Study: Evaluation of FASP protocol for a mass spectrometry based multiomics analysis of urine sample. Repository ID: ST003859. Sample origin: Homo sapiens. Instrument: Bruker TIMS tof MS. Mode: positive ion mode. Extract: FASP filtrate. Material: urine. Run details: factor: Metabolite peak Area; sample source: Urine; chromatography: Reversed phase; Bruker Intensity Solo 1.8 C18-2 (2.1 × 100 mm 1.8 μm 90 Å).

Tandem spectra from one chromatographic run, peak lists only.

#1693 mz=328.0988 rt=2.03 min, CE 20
strong (>30%): 150.0635 152.0691 154.0821 196.0676
medium (5-30%): 45.0328 73.0431 109.0489 136.0758 142.0832 188.0999

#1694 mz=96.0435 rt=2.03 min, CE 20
strong (>30%): 40.0180 42.0335
medium (5-30%): 43.5262 55.0553 56.4329 70.1364 73.6895 93.9928 96.0440

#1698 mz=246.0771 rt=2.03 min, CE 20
strong (>30%): 54.0338 55.0174 125.0333 155.0434 167.0437 179.0428
medium (5-30%): 56.0491 82.0270 139.0495 191.0429

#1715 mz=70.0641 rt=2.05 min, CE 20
strong (>30%): 43.0543 70.0625
medium (5-30%): 40.2374 40.7976 44.6954 45.6418 46.3089 49.2705

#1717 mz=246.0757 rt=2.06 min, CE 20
strong (>30%): 43.0169 54.0334 55.0171 65.0377 82.0291 125.0332 148.0372 155.0435 167.0427 191.0421

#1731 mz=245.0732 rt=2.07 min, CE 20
strong (>30%): 44.0490 54.0327 55.0170 56.0487 68.0485 125.0320 155.0423 163.0471 191.0418 209.0532

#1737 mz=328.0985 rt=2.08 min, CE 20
strong (>30%): 45.0325 136.0734 139.0492 150.0640 152.0689 154.0864 196.0691
medium (5-30%): 70.0629 84.0794 188.1001

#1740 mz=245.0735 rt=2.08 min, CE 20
strong (>30%): 41.0381 43.0174 54.0335 55.0171 65.0376 82.0278 125.0322 155.0435 163.0479 191.0426

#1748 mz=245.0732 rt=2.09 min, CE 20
strong (>30%): 43.0173 53.0382 54.0331 55.0170 70.0644 125.0330 155.0430 163.0482 167.0430 191.0424

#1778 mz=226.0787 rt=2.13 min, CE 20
strong (>30%): 96.0425 112.0484
medium (5-30%): 43.0312 53.0386 55.0171 57.0328 58.0642 69.0434 73.0272 136.0732

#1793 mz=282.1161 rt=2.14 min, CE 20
strong (>30%): 150.0754

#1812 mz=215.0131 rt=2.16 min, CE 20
strong (>30%): 72.0801
medium (5-30%): 42.0330 44.0486 58.0640 70.0646 73.0836
weak (<5%): 54.0328 57.0568

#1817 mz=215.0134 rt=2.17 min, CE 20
strong (>30%): 72.0797
medium (5-30%): 70.0649
weak (<5%): 41.0379 42.0333 44.0489

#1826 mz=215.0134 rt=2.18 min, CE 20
strong (>30%): 72.0799
medium (5-30%): 42.0334 44.0488

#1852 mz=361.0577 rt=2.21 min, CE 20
strong (>30%): 169.0331
medium (5-30%): 43.0286 126.0274 141.0388 152.0062
weak (<5%): 170.0367

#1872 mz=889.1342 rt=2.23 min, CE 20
strong (>30%): 169.0330 337.0590
medium (5-30%): 170.0321 338.0620 361.0581 505.0841
weak (<5%): 673.1160

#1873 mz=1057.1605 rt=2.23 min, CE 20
strong (>30%): 169.0329 337.0593
medium (5-30%): 170.0367 361.0572 505.0855 529.0832 673.1092
weak (<5%): 506.0897 553.0817

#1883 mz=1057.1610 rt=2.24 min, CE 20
strong (>30%): 169.0332 337.0588
medium (5-30%): 170.0356 338.0601 361.0569 505.0855 506.0870 529.0839 673.1116

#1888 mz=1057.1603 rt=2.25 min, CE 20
strong (>30%): 169.0330 337.0591
medium (5-30%): 361.0573 505.0854 506.0860 529.0809 673.1121
weak (<5%): 338.0613

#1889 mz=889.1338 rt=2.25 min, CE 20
strong (>30%): 169.0333
medium (5-30%): 337.0587 361.0579 505.0827
weak (<5%): 170.0360

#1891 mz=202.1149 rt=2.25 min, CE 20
strong (>30%): 41.0380 44.0489 46.0646 62.0595 69.0329 70.0655 71.0484 71.0592
medium (5-30%): 43.0541 68.0481

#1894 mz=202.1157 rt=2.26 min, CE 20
strong (>30%): 41.0383 44.0490 46.0650 57.0697 62.0595 70.0648 71.0589
medium (5-30%): 44.0129 68.0484 71.0479

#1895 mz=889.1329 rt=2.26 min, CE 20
strong (>30%): 169.0331
medium (5-30%): 170.0354 337.0595 338.0619 361.0580 505.0850

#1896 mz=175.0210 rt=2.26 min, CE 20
strong (>30%): 43.0171 68.9963
medium (5-30%): 41.0388 44.9965 55.0158 55.0541 69.9998 106.0643 111.0067 114.0536

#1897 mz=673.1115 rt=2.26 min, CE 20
strong (>30%): 169.0340
medium (5-30%): 152.0117 170.0332 173.9586 337.0590
weak (<5%): 166.0712 339.9988 671.1860

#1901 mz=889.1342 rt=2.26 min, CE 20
strong (>30%): 169.0334
medium (5-30%): 170.0378 337.0594 361.0586 362.0597 505.0866

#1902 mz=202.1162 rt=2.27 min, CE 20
strong (>30%): 41.0381 43.0542 46.0641 70.0645 71.0600
medium (5-30%): 44.0498 57.0696 62.0587 68.0469 84.0428

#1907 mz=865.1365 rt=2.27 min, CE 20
strong (>30%): 169.0333 505.0906
medium (5-30%): 130.0463 168.0392 170.0342 187.0658 210.0541 337.0587 338.0603 459.0986

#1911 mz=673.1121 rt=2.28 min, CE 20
strong (>30%): 169.0333 337.0605
medium (5-30%): 127.9544 166.0719 169.0722 170.0372 339.0798
weak (<5%): 338.0650

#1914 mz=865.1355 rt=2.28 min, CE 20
strong (>30%): 130.0497 138.0463 158.0427 169.0325 199.0780 210.0589 258.1030 337.0594 401.0352 714.1367

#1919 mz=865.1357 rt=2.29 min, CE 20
strong (>30%): 169.0323 210.0594 337.0597 505.0846
medium (5-30%): 148.0568 170.0289 186.0587 354.0810 506.0768 540.1394

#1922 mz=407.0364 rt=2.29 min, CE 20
strong (>30%): 215.0141

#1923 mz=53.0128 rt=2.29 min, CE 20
strong (>30%): 53.0126
medium (5-30%): 42.0335

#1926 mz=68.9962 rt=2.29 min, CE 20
strong (>30%): 41.0029 41.0128 41.0386 41.9977 53.0136
medium (5-30%): 44.7542 53.7200 56.9892 59.2344 68.9974

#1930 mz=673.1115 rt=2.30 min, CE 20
strong (>30%): 169.0332
medium (5-30%): 152.0086 167.0753 170.0367 337.0583
weak (<5%): 166.0684 171.0300 312.1352

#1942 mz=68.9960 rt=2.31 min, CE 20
strong (>30%): 41.0021 68.9965
medium (5-30%): 41.0140 41.0259 41.0368 42.0354 43.9891 44.0482
weak (<5%): 46.1187 51.1031

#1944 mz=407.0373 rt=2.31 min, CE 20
strong (>30%): 215.0137
weak (<5%): 217.0184

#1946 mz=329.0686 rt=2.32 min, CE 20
strong (>30%): 137.0447
medium (5-30%): 45.0332 71.0624 126.0270 138.0377 138.0506 155.0869 169.0352 268.9563
weak (<5%): 270.1024

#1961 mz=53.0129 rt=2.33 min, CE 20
strong (>30%): 53.0114
medium (5-30%): 40.6873

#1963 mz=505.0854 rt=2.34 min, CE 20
strong (>30%): 169.0334
medium (5-30%): 111.0063 136.0773 158.9725 170.0359 185.0887 311.2861 313.0612 316.1263 360.2118

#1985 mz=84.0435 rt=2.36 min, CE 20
strong (>30%): 42.0331 56.0489
medium (5-30%): 53.0382 56.6995
weak (<5%): 66.6198 68.9228 74.9877 76.7537 80.6661 82.2934

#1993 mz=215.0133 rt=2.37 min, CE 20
strong (>30%): 72.0798
medium (5-30%): 44.0486 70.0651

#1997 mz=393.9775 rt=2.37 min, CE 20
strong (>30%): 56.9415 139.0567 140.1726 173.9589 214.9895 217.1028 268.1147 273.0702
medium (5-30%): 216.9734 224.2239

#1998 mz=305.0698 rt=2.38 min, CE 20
strong (>30%): 137.0437
medium (5-30%): 42.0421 68.0487 72.0831 113.0223 114.0542 119.0350 138.0504 148.9878 215.0102

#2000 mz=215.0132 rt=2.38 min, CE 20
strong (>30%): 72.0800
medium (5-30%): 44.0492

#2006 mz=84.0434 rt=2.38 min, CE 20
strong (>30%): 56.0488
medium (5-30%): 42.0333 42.0387
weak (<5%): 45.0238 76.4951

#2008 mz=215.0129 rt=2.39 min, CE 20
strong (>30%): 72.0800
medium (5-30%): 42.0333 44.0489
weak (<5%): 70.0638

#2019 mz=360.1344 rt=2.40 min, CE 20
strong (>30%): 56.0488 169.0335
medium (5-30%): 43.0286 126.0276 141.0383 152.0072

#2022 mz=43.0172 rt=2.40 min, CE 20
strong (>30%): 43.0287

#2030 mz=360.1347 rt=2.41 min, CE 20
strong (>30%): 169.0334
medium (5-30%): 56.0482 126.0273 141.0386 152.0064 170.0357
weak (<5%): 43.0280 137.0434

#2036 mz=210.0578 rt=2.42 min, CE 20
strong (>30%): 41.0380 43.0173 45.0324 55.0177 55.0532 68.9945 87.0132 107.0580 129.0173 165.0999

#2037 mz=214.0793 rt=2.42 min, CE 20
strong (>30%): 72.0802
medium (5-30%): 42.0335 44.0492 55.0543 70.0646
weak (<5%): 71.0619 73.0823

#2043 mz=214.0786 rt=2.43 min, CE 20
strong (>30%): 70.0640 72.0798
medium (5-30%): 44.0487 56.0487 116.0636
weak (<5%): 58.0633 84.0795 172.0709

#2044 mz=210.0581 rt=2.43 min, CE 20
strong (>30%): 43.0177 43.0246 55.0529 68.9957 154.0485 167.0898
medium (5-30%): 55.0410 57.7749 138.9984 166.0833

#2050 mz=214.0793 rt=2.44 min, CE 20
strong (>30%): 72.0797
medium (5-30%): 42.0336 44.0494 56.0496 70.0646
weak (<5%): 84.0782 170.0791

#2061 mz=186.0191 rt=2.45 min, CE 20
strong (>30%): 42.0334 43.0298 53.0370 55.0364 58.9941 71.0227 84.0795 95.0560 113.0404 125.0686

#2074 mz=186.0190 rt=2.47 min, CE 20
strong (>30%): 44.9783 53.0379 57.0697 57.9851 58.9946 76.0366 78.0316 140.1059
medium (5-30%): 55.0147 86.9881

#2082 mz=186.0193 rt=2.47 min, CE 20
strong (>30%): 43.0173 44.9794 54.0382 55.0284 80.0488 84.0784 112.0187 125.0711 160.0221 186.0206

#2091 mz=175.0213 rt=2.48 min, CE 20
strong (>30%): 45.0343 47.0616 92.0481 136.0589 146.0596
medium (5-30%): 43.7256 61.1070 64.2525 72.9869 124.1775

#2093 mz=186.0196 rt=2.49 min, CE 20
strong (>30%): 43.0556 44.0126 53.0378 58.9938 140.0165 186.0223
medium (5-30%): 118.4958 119.4627 123.2266 126.7832

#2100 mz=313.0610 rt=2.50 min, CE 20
strong (>30%): 42.0337 43.0165 45.0322 55.0178 84.0435 126.9569 131.0621 138.0894 194.0628 210.0853

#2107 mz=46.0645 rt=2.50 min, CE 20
strong (>30%): 43.5926

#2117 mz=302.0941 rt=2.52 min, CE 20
strong (>30%): 41.0381 70.0641 125.0340 153.0273
medium (5-30%): 56.0486 82.0263 127.0399 155.0413 170.0555 209.0523

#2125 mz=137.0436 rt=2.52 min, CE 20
strong (>30%): 67.0621 68.0474
medium (5-30%): 47.9032 48.9269

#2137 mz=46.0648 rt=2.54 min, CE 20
strong (>30%): 43.8993

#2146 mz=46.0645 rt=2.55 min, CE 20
strong (>30%): 45.9942

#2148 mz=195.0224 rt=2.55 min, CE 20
strong (>30%): 41.0388 42.0329 43.0413 43.0535 51.0222 90.4201 123.0978
medium (5-30%): 107.0560 138.7769 161.1095

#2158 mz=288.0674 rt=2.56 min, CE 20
strong (>30%): 55.0171 71.0107 78.0326 112.0362 116.0690
medium (5-30%): 43.0174 44.0492 55.0539 60.0803 145.0590

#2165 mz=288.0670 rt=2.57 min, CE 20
strong (>30%): 41.0378 112.0375
medium (5-30%): 46.0291 60.0416 70.0283 70.0657 73.0274 128.0391 228.0922 242.0563

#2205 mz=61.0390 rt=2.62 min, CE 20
strong (>30%): 43.0247

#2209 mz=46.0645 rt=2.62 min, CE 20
strong (>30%): 41.5824 41.8504

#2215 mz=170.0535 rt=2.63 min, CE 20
strong (>30%): 43.0297 67.0539 70.0271 85.0812
medium (5-30%): 79.0928 124.9810 137.9930

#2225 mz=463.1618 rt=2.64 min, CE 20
strong (>30%): 106.0647 154.0943 155.9722 208.0229 211.1396 259.9973 297.1249 342.1429
medium (5-30%): 222.0735 270.1048

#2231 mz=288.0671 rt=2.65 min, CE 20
strong (>30%): 43.0175 59.0483 112.0381
medium (5-30%): 42.0409 44.0486 54.0410 66.0327 85.0248 241.0252 253.0804

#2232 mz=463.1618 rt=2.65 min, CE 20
strong (>30%): 192.0447 211.1403 342.1446
medium (5-30%): 86.0043 128.0744 132.0083 148.1103 166.0489 288.1079 297.1174

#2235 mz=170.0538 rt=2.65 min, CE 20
strong (>30%): 53.0117 70.0414 70.0642 152.0070
medium (5-30%): 56.0480 70.0287 70.7517 82.0513 82.0632 134.6321

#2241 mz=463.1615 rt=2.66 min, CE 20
strong (>30%): 211.1411 342.1432
medium (5-30%): 166.1192 182.0796 186.1059 205.1327 212.0341 309.1260 342.1701 343.1443

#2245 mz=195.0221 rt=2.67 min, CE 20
strong (>30%): 44.0201 50.0147 51.0233 58.0655 69.0341 76.0201 121.0366 125.0216 152.0691 165.0602

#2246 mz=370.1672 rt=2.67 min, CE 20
strong (>30%): 45.0328 57.0690 61.0395 193.0945
medium (5-30%): 41.0378 46.0643 58.0718 140.0682 156.0766 164.0788

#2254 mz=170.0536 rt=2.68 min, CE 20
strong (>30%): 42.0332 68.0488 70.0627 140.0151
medium (5-30%): 56.9857 77.8870 95.1299 108.1026 135.0730 142.0998

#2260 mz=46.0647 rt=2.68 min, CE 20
strong (>30%): 43.3129

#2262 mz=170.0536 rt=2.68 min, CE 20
strong (>30%): 42.0344 44.0119 156.0643
medium (5-30%): 86.0524 105.9271 126.0270 138.1075 145.8849

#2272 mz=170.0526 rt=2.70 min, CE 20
strong (>30%): 42.0326 43.0289 55.0178 55.0285 69.0440 156.0608
medium (5-30%): 55.0540 130.0497

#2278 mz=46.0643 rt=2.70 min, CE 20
strong (>30%): 41.7925

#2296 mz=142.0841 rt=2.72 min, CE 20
strong (>30%): 44.0493 45.0339 69.0687 70.0642
medium (5-30%): 40.1338 52.0207 54.0329 70.0798 71.1509 98.2611

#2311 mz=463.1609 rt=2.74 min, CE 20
strong (>30%): 166.1196 211.1414 342.1458
medium (5-30%): 84.0793 127.0590 130.0836 145.9664 199.0697 270.1071 290.0042

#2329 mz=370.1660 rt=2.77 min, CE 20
strong (>30%): 45.0346 46.0279 71.0852 110.0706 133.0837 136.0497 136.0733 156.0751 253.0909 352.1556

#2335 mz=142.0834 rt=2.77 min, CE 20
strong (>30%): 41.0379 44.0121 44.0501 54.0336 55.0177 69.0755 70.0670
medium (5-30%): 43.0315 59.7071 74.1192

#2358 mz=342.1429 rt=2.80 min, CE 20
strong (>30%): 211.1427
medium (5-30%): 70.0642 84.0768 86.0055 109.0496 132.0106 148.1106 166.0689 166.1239 296.1198

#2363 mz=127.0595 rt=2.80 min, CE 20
strong (>30%): 68.0552
medium (5-30%): 67.9736 72.0273 77.8787 117.8533

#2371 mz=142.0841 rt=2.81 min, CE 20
strong (>30%): 70.0640
medium (5-30%): 41.0382 142.0846
weak (<5%): 42.1254 42.7993 43.5293 45.1589 47.6599 75.0884 85.2205

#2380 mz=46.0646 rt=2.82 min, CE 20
strong (>30%): 40.1357

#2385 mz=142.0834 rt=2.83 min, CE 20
strong (>30%): 42.0335 43.0538 44.0493 55.0530 69.0701 70.0650 114.1011
medium (5-30%): 45.5208 51.4024 58.8649

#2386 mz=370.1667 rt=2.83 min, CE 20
strong (>30%): 45.0336 53.0377 97.0265 110.0691 164.0816 165.0521 182.0815 253.0866
medium (5-30%): 119.0490 122.0689

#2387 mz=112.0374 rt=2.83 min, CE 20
strong (>30%): 57.9868 58.9931 59.9931 112.0353
medium (5-30%): 80.1137 83.0207 83.9758

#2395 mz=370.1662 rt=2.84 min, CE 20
strong (>30%): 42.0430 45.0344 57.0687 110.0581 121.0632 122.0687 182.0790 201.0816 271.9964 352.1598

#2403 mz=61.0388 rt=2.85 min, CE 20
strong (>30%): 41.3860

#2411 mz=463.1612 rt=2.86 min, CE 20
strong (>30%): 211.1413 342.1457
medium (5-30%): 130.0491 133.0129 166.1199 212.1439 222.0470 317.1136 343.1413 344.1379

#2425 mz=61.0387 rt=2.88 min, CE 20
strong (>30%): 45.1589

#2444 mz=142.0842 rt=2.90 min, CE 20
strong (>30%): 42.0339 45.0198 45.0324 54.0329 68.0488 70.0641 70.0719 71.0474 139.0529
medium (5-30%): 100.0719
